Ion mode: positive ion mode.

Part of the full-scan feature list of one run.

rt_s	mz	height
1968	198.185	1.2e4
1968	810.453	8.8e3
1970	609.291	4.8e4
1970	382.029	2.6e4
1970	188.019	2.0e4
1970	819.416	9.1e3
1972	224.185	1.4e4
1976	818.396	9.6e3
1978	487.253	3.2e4
1978	189.018	1.2e4
1981	610.274	2.2e4
1981	309.997	1.6e4
1981	843.454	1.4e4
1981	811.440	1.0e4
1981	834.503	9.1e3
1981	726.376	8.9e3
1983	551.351	3.5e4
1985	188.017	2.2e4
1985	308.000	2.0e4
1985	836.536	1.1e4
1987	188.019	1.8e4
1987	377.032	1.7e4
1987	1123.719	1.0e4
1987	626.279	9.5e3
1991	495.114	1.9e4
1991	224.185	1.5e4
1991	835.518	1.1e4
1993	378.040	5.1e4
1994	266.232	4.0e4
1994	223.482	1.1e4
1994	640.286	1.1e4
1996	541.281	2.7e4
1996	198.185	1.2e4
1998	382.029	2.6e4
1998	142.097	1.1e4
1998	1120.643	8.8e3
2000	244.263	1.8e4
2000	224.185	1.0e4
2002	726.345	1.3e4
2004	381.035	3.0e4
2004	316.284	2.8e4
2004	249.206	2.1e4
2004	540.938	1.5e4
2004	836.537	1.1e4
2006	223.485	1.1e4
2006	833.473	9.9e3
2008	609.235	1.1e4
2011	188.019	1.7e4
2011	224.185	1.5e4
2011	1146.752	1.1e4
2013	1101.735	1.1e4
2017	189.018	1.4e4
2017	315.093	1.4e4
2019	308.000	2.0e4
2019	379.044	1.1e4
2019	707.430	9.2e3
2021	380.037	1.7e4
2021	541.615	1.2e4
2023	657.263	1.1e4
2023	693.449	9.5e3
2025	818.913	2.1e4
2025	249.206	1.7e4
2025	1126.686	1.2e4
2026	188.016	2.1e4
2028	378.039	5.2e4
2028	611.287	5.2e4
2028	551.351	3.6e4
2028	811.401	2.6e4
2028	610.274	2.2e4
2028	309.997	1.6e4
2028	811.902	1.2e4
2028	819.416	8.9e3
2030	316.282	2.3e4
2030	189.014	1.5e4
2030	224.185	1.5e4
2030	726.390	1.1e4
2034	726.376	1.1e4
2035	559.363	1.3e4
2035	709.446	1.1e4
2037	541.281	2.8e4
2037	1118.764	1.5e4
2037	189.018	1.2e4
2039	188.019	2.0e4
2039	117.589	1.2e4
2041	381.035	2.8e4
2041	810.938	1.4e4
2041	573.487	1.2e4
2041	223.485	1.0e4
2041	469.347	9.4e3
2043	266.232	4.8e4
2043	470.357	3.5e4
2043	308.000	1.6e4
2043	309.997	1.3e4
2043	189.015	1.3e4
2043	745.501	9.4e3
2045	843.454	2.0e4
2046	382.029	2.5e4
2046	1119.649	2.0e4
2046	608.267	1.8e4
2046	610.211	1.7e4
